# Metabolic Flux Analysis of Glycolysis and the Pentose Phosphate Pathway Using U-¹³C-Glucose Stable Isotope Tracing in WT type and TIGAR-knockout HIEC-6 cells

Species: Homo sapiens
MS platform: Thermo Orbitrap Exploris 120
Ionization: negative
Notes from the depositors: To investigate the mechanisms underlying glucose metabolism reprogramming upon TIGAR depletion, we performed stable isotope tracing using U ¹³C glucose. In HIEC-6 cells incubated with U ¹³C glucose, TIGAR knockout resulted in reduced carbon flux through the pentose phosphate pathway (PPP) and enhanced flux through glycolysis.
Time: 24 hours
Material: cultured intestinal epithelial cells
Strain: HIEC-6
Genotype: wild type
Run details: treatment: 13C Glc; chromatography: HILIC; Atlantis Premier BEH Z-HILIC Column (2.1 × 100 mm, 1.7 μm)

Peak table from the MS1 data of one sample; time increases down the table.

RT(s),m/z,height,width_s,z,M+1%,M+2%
157,174.829,2.3e5,12,-,-,-
157,172.830,5.6e5,12,-,-,-
157,144.866,2.4e5,5,-,-,-
158,116.035,4.4e5,2,-,-,-
158,163.840,4.3e5,3,-,-,-
158,211.929,2.8e5,14,-,-,-
158,158.939,1.1e6,2,-,-,-
158,165.837,4.3e5,12,-,-,-
158,208.062,2.9e5,7,-,-,-
159,141.017,1.8e6,14,-,-,-
159,164.072,2.4e5,16,-,-,-
159,170.833,1.0e6,2,-,-,-
159,146.966,5.1e5,17,-,-,-
159,282.084,4.6e5,3,1,11,-
160,142.925,2.5e5,1,-,-,-
160,238.969,2.0e5,17,-,-,-
161,117.929,4.3e5,4,-,-,-
161,156.078,4.5e5,3,-,-,-
161,85.004,3.4e5,5,-,-,-
161,142.925,3.0e5,1,-,-,-
162,100.934,2.5e5,4,-,-,-
162,215.023,4.9e5,3,1,7,5
162,207.098,1.8e6,3,1,5,-
162,276.915,1.3e6,4,1,7,66
162,160.936,1.3e6,1,-,-,-
162,230.047,1.0e6,4,1,10,7
162,325.004,7.2e5,4,1,11,-
162,319.077,7.1e5,3,1,12,11
162,389.989,5.3e5,2,1,8,36
162,233.021,5.2e5,4,1,6,5
162,414.033,5.0e5,3,1,7,10
162,206.002,3.7e5,4,-,-,-
162,263.985,3.5e5,4,1,14,50
162,176.084,2.8e5,3,-,-,-
162,240.938,2.2e5,3,-,-,-
162,282.993,2.1e5,4,1,10,-
162,158.939,1.7e6,8,-,-,-
162,194.906,1.5e6,7,-,-,-
162,142.925,3.0e5,2,-,-,-
162,307.023,3.0e5,3,-,-,-
162,300.959,2.9e5,5,-,-,-
162,303.934,2.1e5,3,-,-,-
162,128.035,2.0e5,38,-,-,-
162,115.921,2.0e5,4,-,-,-
162,413.036,2.0e5,3,-,-,-
163,324.006,3.4e5,5,1,12,44
163,238.913,3.2e5,11,-,-,-
163,134.895,1.7e6,4,-,-,-
163,117.929,4.1e5,2,-,-,-
163,114.949,2.7e5,6,-,-,-
164,170.833,9.9e5,3,-,-,-
164,151.061,2.8e5,5,-,-,-
165,168.836,6.6e5,11,-,-,-
165,195.906,2.2e5,12,1,15,-
165,182.013,7.0e5,4,1,6,5
166,91.031,5.9e5,1,-,-,-
166,163.840,3.7e5,8,-,-,-
166,130.087,2.0e6,2,-,-,-
167,80.917,6.5e5,1,-,-,-
167,201.038,3.4e5,1,-,-,-
167,189.048,2.2e5,1,-,-,-
167,78.919,1.3e6,1,-,-,-
167,146.082,6.2e5,2,-,-,-
167,319.131,6.0e5,2,-,-,-
167,191.055,4.9e5,1,-,-,-
167,316.121,3.8e5,2,-,-,-
167,319.029,2.5e5,2,-,-,-
167,180.842,7.0e5,1,-,-,-
167,192.059,5.6e5,1,-,-,-
167,333.127,4.7e5,2,-,-,-
167,303.081,3.4e5,2,-,-,-
167,204.048,1.5e6,2,1,6,-
167,330.117,3.2e5,2,-,-,-
167,300.028,3.0e5,2,-,-,-
167,275.021,2.2e5,3,-,-,-
167,115.921,2.1e5,3,-,-,-
168,298.030,2.9e5,2,-,-,-
168,134.895,1.2e6,1,-,-,-
168,238.984,7.1e5,5,-,-,-
168,203.087,5.9e5,5,-,-,-
168,246.978,4.7e5,5,-,-,-
168,115.021,3.7e5,4,-,-,-
168,74.024,3.7e5,6,-,-,-
168,176.973,3.6e5,6,-,-,-
168,130.051,2.9e5,6,-,-,-
168,224.022,2.5e5,4,-,-,-
168,211.785,2.1e5,3,-,-,-
168,204.048,1.7e6,4,1,5,-
168,202.079,9.9e5,3,1,19,-
168,216.781,5.2e5,4,-,-,-
168,240.996,5.0e5,5,-,-,-
168,253.737,3.7e5,2,-,-,-
168,256.735,3.5e5,2,-,-,-
168,354.007,2.4e5,5,-,-,-
168,179.844,2.1e5,3,-,-,-
168,182.825,2.0e5,2,-,-,-
169,180.842,1.5e6,2,-,-,-
169,178.844,1.4e6,3,-,-,-
169,260.731,9.3e5,3,1,8,65
169,258.733,8.6e5,2,-,-,-
169,209.787,4.4e5,3,-,-,-
169,306.678,4.2e5,2,-,-,-
169,304.680,4.2e5,2,-,-,-
169,302.683,3.9e5,2,-,-,-
169,163.896,3.6e5,2,-,-,-
169,207.790,2.9e5,3,-,-,-
169,227.032,2.6e5,4,-,-,-
169,87.009,2.5e5,3,-,-,-
169,186.046,1.5e6,4,1,7,25
169,207.058,1.5e6,6,-,-,-
169,90.028,1.3e6,3,-,-,-
169,118.031,5.9e5,5,-,-,-
169,90.019,4.9e5,5,-,-,-
169,165.894,4.3e5,2,-,-,-
169,100.934,4.3e5,8,-,-,-
169,212.786,4.2e5,4,-,-,-
169,255.735,3.2e5,2,-,-,-
169,173.963,2.3e5,5,-,-,-
169,236.807,2.1e5,3,-,-,-
169,195.941,2.0e5,2,-,-,-
169,202.079,8.9e5,3,-,-,-
169,237.986,4.8e5,5,-,-,-
169,218.778,2.2e5,4,-,-,-
169,250.024,2.1e5,8,-,-,-
169,239.981,2.1e5,5,-,-,-
169,214.783,6.6e5,4,-,-,-
169,241.994,6.4e5,5,-,-,-
169,201.038,5.1e5,4,-,-,-
169,249.988,3.9e5,5,-,-,-
170,158.939,6.7e5,1,-,-,-
170,205.963,3.4e5,5,-,-,-
170,201.071,3.0e5,4,-,-,-
170,179.056,2.2e5,2,-,-,-
170,171.028,2.2e5,11,-,-,-
170,78.919,2.0e6,2,-,-,-
170,174.038,4.4e5,10,-,-,-
170,170.833,5.1e5,2,-,-,-
170,177.012,3.7e5,9,-,-,-
171,158.939,1.0e6,2,-,-,-
171,168.989,4.1e5,5,-,-,-
171,267.066,2.6e5,5,-,-,-
171,208.973,5.8e5,11,-,-,-
171,168.836,4.3e5,2,-,-,-
171,277.074,3.7e5,6,1,13,-
171,184.929,2.1e5,9,-,-,-
172,280.084,6.3e5,6,-,-,-
172,207.975,3.9e5,7,-,-,-
172,204.965,2.4e5,11,-,-,-
172,174.957,3.9e5,7,-,-,-
172,170.833,6.5e5,5,1,7,22
173,205.963,3.6e5,8,1,7,-
173,171.947,2.6e5,11,-,-,-
173,141.017,1.3e6,5,-,-,-
173,158.939,1.4e6,4,-,-,-
173,71.014,3.5e5,8,-,-,-
173,103.040,2.8e5,2,-,-,-
174,73.029,3.3e5,4,-,-,-
174,117.929,4.0e5,7,-,-,-
174,85.004,3.5e5,12,-,-,-
174,159.939,2.8e5,5,-,-,-
174,114.949,2.1e5,1,-,-,-
174,179.056,9.3e5,6,1,8,-
174,71.014,3.6e5,4,-,-,-
174,91.031,2.9e5,3,-,-,-
174,113.024,2.3e5,5,-,-,-
175,278.981,3.8e5,6,-,-,-
175,215.033,1.3e6,6,1,7,33
175,367.105,5.1e5,4,1,14,-
176,158.939,1.5e6,1,-,-,-
176,221.053,2.7e5,5,-,-,-
176,85.004,3.5e5,2,-,-,-
177,116.035,2.8e5,2,-,-,-
177,116.972,2.6e5,6,-,-,-
177,114.949,2.3e5,4,-,-,-
178,141.017,1.9e6,8,-,-,-
178,172.830,4.0e5,13,-,-,-
178,190.986,2.3e5,8,-,-,-
179,170.833,7.3e5,6,-,-,-
179,158.939,1.6e6,3,-,-,-
179,168.836,4.8e5,11,-,-,-
179,114.949,2.3e5,1,-,-,-
179,116.072,2.1e6,1,-,-,-
179,165.837,3.0e5,6,-,-,-
180,159.939,3.8e5,9,-,-,-
180,400.198,2.5e5,3,1,19,-
180,191.984,5.5e5,12,1,7,-
181,117.929,4.1e5,1,-,-,-
181,232.013,7.0e5,6,-,-,-
181,209.155,5.0e5,7,1,19,-
181,274.061,3.5e5,5,-,-,-
181,266.031,2.7e5,4,-,-,-
181,298.130,2.4e5,7,1,21,-
181,144.067,2.2e5,3,-,-,-
181,174.030,2.1e5,7,-,-,-
182,246.940,1.9e6,5,1,7,-
182,255.133,1.0e6,4,1,12,7
182,289.070,8.4e5,4,1,12,44
182,100.934,8.4e5,4,-,-,-
182,407.147,7.6e5,3,1,17,-
182,201.026,6.9e5,14,1,8,-
182,267.066,5.4e5,4,1,10,5
182,226.977,3.2e5,5,-,-,-
182,201.049,2.9e5,5,-,-,-
182,308.079,2.8e5,4,1,19,-
182,406.149,2.6e5,3,-,-,-
182,253.145,2.5e5,6,-,-,-
182,258.083,2.5e5,5,-,-,-
182,340.024,2.1e5,3,-,-,-
182,292.034,4.1e5,7,1,18,50
182,351.087,2.9e5,5,-,-,-
182,353.064,2.7e5,4,1,19,-
182,210.963,2.4e5,5,-,-,-
182,120.032,2.3e5,69,-,-,-
182,265.148,2.3e5,7,1,23,-
182,251.936,2.3e5,4,-,-,-
182,489.150,2.0e5,3,1,32,-
182,117.075,1.6e6,5,1,2,-
182,198.075,1.2e6,3,1,8,-
182,349.091,7.2e5,4,-,-,-
182,251.021,7.2e5,5,1,10,-
182,268.987,6.3e5,6,1,10,40
182,251.071,5.4e5,2,1,12,-
182,146.966,5.4e5,5,-,-,-
182,233.010,5.1e5,6,1,9,-
182,325.047,4.4e5,4,1,14,48
182,293.032,1.6e6,6,1,11,-
182,208.966,7.9e5,5,-,-,-
182,271.962,5.1e5,5,1,8,33
182,248.937,3.1e5,5,-,-,-
182,234.008,3.0e5,6,-,-,-
183,117.929,5.5e5,5,-,-,-
183,160.062,3.7e5,2,-,-,-
183,432.092,3.4e5,5,-,-,-
183,293.175,2.3e5,6,-,-,-
183,74.025,2.0e5,3,-,-,-
183,191.984,4.9e5,1,1,12,-
183,136.892,4.1e5,2,-,-,-
185,199.072,4.9e5,3,1,11,-
185,170.997,3.1e5,2,-,-,-
186,158.939,1.8e6,7,-,-,-
186,117.929,4.8e5,1,-,-,-
186,163.840,4.0e5,2,-,-,-
186,114.949,2.7e5,9,-,-,-
186,141.017,1.6e6,5,-,-,-
186,135.895,3.2e5,4,-,-,-
186,251.071,3.5e5,3,1,7,-
187,117.929,4.9e5,1,-,-,-
187,195.906,4.3e5,21,-,-,-
187,135.895,3.3e5,1,-,-,-
188,163.840,5.1e5,4,-,-,-
188,168.989,3.9e5,15,-,-,-
188,165.837,4.7e5,5,-,-,-
188,216.854,4.4e5,5,-,-,-
188,146.966,2.7e5,1,-,-,-
188,136.892,1.0e6,2,-,-,-
189,119.947,2.1e5,5,-,-,-
189,92.034,1.9e6,8,-,-,-
189,117.929,8.5e5,4,1,8,-
189,161.914,4.8e5,1,-,-,-
189,146.966,3.7e5,1,-,-,-
189,118.927,2.3e5,4,-,-,-
189,114.934,4.0e5,11,-,-,-
189,154.947,3.7e5,1,-,-,-
189,172.958,2.3e5,1,-,-,-
189,211.929,3.1e5,10,-,-,-
190,160.936,9.2e5,22,-,-,-
190,158.939,1.9e6,12,-,-,-
190,159.939,5.1e5,8,-,-,-
191,141.017,1.9e6,5,-,-,-
191,146.966,3.2e5,2,-,-,-
191,218.958,2.8e5,30,-,-,-
191,238.969,2.5e5,31,-,-,-
191,199.072,1.7e6,2,1,10,-
191,298.998,2.6e5,2,1,9,-
191,168.836,4.2e5,3,-,-,-
192,114.056,2.0e6,3,-,-,-
192,141.017,2.0e6,3,1,5,-
192,89.024,1.0e6,5,-,-,-
192,170.833,6.5e5,5,1,6,47
192,236.977,4.0e5,30,1,20,-
192,146.966,3.0e5,1,-,-,-
192,190.986,2.7e5,23,-,-,-
192,142.925,2.3e5,24,-,-,-
192,201.025,8.6e5,4,1,12,17
192,217.003,1.4e6,13,-,-,-
192,168.836,3.6e5,1,-,-,-
193,130.087,9.7e5,8,-,-,-
193,191.984,6.3e5,13,-,-,-
193,266.971,3.4e5,5,1,11,36
193,291.016,6.2e5,5,1,11,13
193,346.058,4.1e5,2,1,14,25
193,322.014,3.5e5,2,1,13,31
193,290.018,2.1e5,5,-,-,-
193,242.927,1.6e6,5,1,8,59
193,146.966,3.4e5,3,-,-,-
193,196.059,2.5e5,2,-,-,-
194,159.939,3.9e5,8,-,-,-
194,119.035,2.6e5,2,-,-,-
194,249.005,2.1e5,5,-,-,-
194,168.836,3.2e5,2,-,-,-
195,114.949,3.6e5,14,-,-,-
195,163.040,4.7e5,1,-,-,-
195,187.092,6.7e5,2,-,-,-
195,117.929,5.3e5,4,-,-,-
195,335.957,2.3e5,5,-,-,-
195,273.124,2.0e5,4,-,-,-
196,307.112,1.5e6,7,1,16,6
196,229.135,8.1e5,6,1,16,-
196,202.049,7.1e5,2,-,-,-
196,378.010,3.0e5,6,-,-,-
196,129.019,2.2e5,2,-,-,-
196,189.040,8.8e5,2,1,7,-
196,201.025,7.2e5,2,-,-,-
196,239.060,6.0e5,2,1,12,-
196,589.093,5.7e5,2,1,23,-
196,146.046,3.4e5,2,-,-,-
196,284.052,3.1e5,7,1,14,-
196,313.934,2.8e5,4,-,-,-
196,160.936,5.9e5,5,-,-,-
196,202.049,8.9e5,4,1,10,-
196,357.026,8.9e5,5,1,13,-
196,478.079,7.0e5,3,1,23,-
196,93.035,6.3e5,2,1,11,-
196,117.929,6.3e5,1,-,-,-
196,421.078,5.6e5,3,1,20,-
196,208.056,4.6e5,3,-,-,-
196,379.008,3.8e5,6,1,17,-
196,181.029,3.6e5,2,-,-,-
196,152.002,2.0e5,2,-,-,-
197,399.096,1.7e6,2,1,19,8
197,599.132,1.4e6,2,1,36,8
197,262.070,1.1e6,5,-,-,-
197,249.981,8.1e5,3,1,9,-
197,296.007,7.6e5,4,1,15,41
197,206.049,6.9e5,3,1,11,-
197,356.029,5.5e5,5,1,14,22
197,598.134,4.7e5,2,-,-,-
197,620.116,3.5e5,2,-,-,-
197,802.189,2.6e5,2,1,50,-
197,453.037,2.5e5,4,-,-,-
197,801.190,2.1e5,2,-,-,-
197,136.077,2.1e5,3,-,-,-
197,315.016,2.1e5,4,-,-,-
197,236.002,2.0e5,2,-,-,-
197,217.991,1.8e6,3,-,-,-
197,417.060,1.1e6,3,1,12,36
197,238.025,9.5e5,3,1,12,34
197,119.050,9.1e5,3,1,10,-
197,146.966,4.4e5,3,-,-,-
197,238.913,3.0e5,21,-,-,-
197,586.178,3.0e5,2,1,29,-
197,218.022,2.6e5,5,1,14,-
197,297.005,2.3e5,5,-,-,-
197,418.058,2.0e5,3,-,-,-
197,657.091,2.0e5,2,1,52,38
197,405.104,9.0e5,3,1,20,-
197,621.114,5.8e5,3,1,33,12
197,100.934,5.5e5,3,-,-,-
197,102.020,4.0e5,2,1,14,-
197,121.030,3.8e5,4,-,-,-
197,192.034,3.4e5,3,-,-,-
197,315.930,2.8e5,4,-,-,-
197,165.019,2.5e5,3,-,-,-
197,218.992,2.2e5,3,-,-,-
198,500.061,3.1e5,4,-,-,-
198,358.024,2.5e5,4,-,-,-
198,146.046,7.4e5,2,1,15,-
198,265.050,4.5e5,4,1,10,-
198,128.035,2.8e5,8,-,-,-
198,115.921,2.1e5,5,-,-,-
198,308.938,1.6e6,5,-,-,-
198,310.935,1.0e6,5,1,13,17
198,89.024,8.1e5,4,-,-,-
198,231.023,2.8e5,3,-,-,-
198,117.929,5.3e5,5,-,-,-
198,102.020,5.0e5,2,-,-,-
200,141.017,1.9e6,3,-,-,-
200,102.020,3.0e5,2,-,-,-
200,191.984,6.8e5,5,1,7,-
201,377.157,1.2e6,2,1,9,4
201,383.177,7.9e5,2,-,-,-
201,201.025,6.5e5,3,-,-,-
201,371.137,5.0e5,2,1,15,-
201,287.017,3.1e5,2,-,-,-
201,376.160,3.1e5,2,-,-,-
201,186.089,2.6e5,2,-,-,-
201,280.997,2.6e5,2,-,-,-
201,217.048,9.9e5,2,-,-,-
201,160.936,3.9e5,1,-,-,-
201,382.181,2.0e5,2,-,-,-
201,141.017,1.9e6,2,-,-,-
201,236.971,1.6e6,31,1,7,2
201,221.053,3.3e5,2,-,-,-
202,144.866,1.1e6,1,-,-,-
202,211.929,5.4e5,2,-,-,-
202,94.925,3.9e5,1,-,-,-
202,187.885,3.2e5,1,-,-,-
202,174.827,2.6e5,1,-,-,-
202,210.931,2.5e5,2,-,-,-
202,153.869,1.4e6,1,-,-,-
